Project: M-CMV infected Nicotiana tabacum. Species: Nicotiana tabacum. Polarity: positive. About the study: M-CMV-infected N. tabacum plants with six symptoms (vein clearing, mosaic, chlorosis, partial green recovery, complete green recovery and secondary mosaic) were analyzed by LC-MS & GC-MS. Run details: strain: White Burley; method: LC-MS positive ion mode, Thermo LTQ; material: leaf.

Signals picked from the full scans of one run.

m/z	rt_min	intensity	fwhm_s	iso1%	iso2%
172.2	1.89	1.6e6	2	-	-
345.2	1.89	1.1e5	3	-	-
344.2	1.89	8.9e4	2	-	-
171.1	1.90	4.9e5	2	-	-
331.0	1.91	2.8e5	1	20	3
166.1	1.92	6.0e6	2	10	1
188.1	1.92	9.6e4	2	-	-
122.0	1.95	9.0e6	2	9	1
243.0	1.95	1.1e5	2	21	-
105.0	1.95	7.3e4	2	-	-
400.1	1.95	7.0e4	3	25	-
334.1	2.01	2.9e5	2	16	4
184.1	2.02	6.2e4	2	-	-
348.1	2.03	1.7e5	2	18	-
212.1	2.04	7.3e4	2	-	-
316.2	2.05	1.6e5	2	20	-
265.2	2.09	2.4e5	2	16	3
220.1	2.10	4.8e5	2	11	3
461.1	2.10	7.2e4	2	23	9
242.1	2.10	6.8e4	2	17	-
250.2	2.12	2.1e5	2	18	-
95.9	2.14	1.3e5	7	-	-
448.3	2.14	2.7e5	2	24	5
252.0	2.15	7.1e4	2	19	-
319.3	2.19	2.2e5	2	18	3
173.1	2.19	6.8e4	2	-	-
300.4	2.20	1.0e5	2	-	-
599.6	2.20	6.4e4	1	32	-
161.1	2.21	3.0e5	2	14	-
96.1	2.24	2.2e5	9	-	-
232.1	2.24	8.2e4	2	21	-
210.1	2.24	8.3e6	1	13	2
419.1	2.24	1.5e6	1	22	6
418.4	2.24	2.5e5	2	-	-
488.0	2.24	8.4e4	1	28	-
209.3	2.25	1.3e6	1	-	-
208.3	2.25	8.1e4	2	-	-
205.1	2.27	1.1e6	2	13	2
316.3	2.28	3.4e5	2	19	3
256.2	2.31	9.8e4	2	17	12
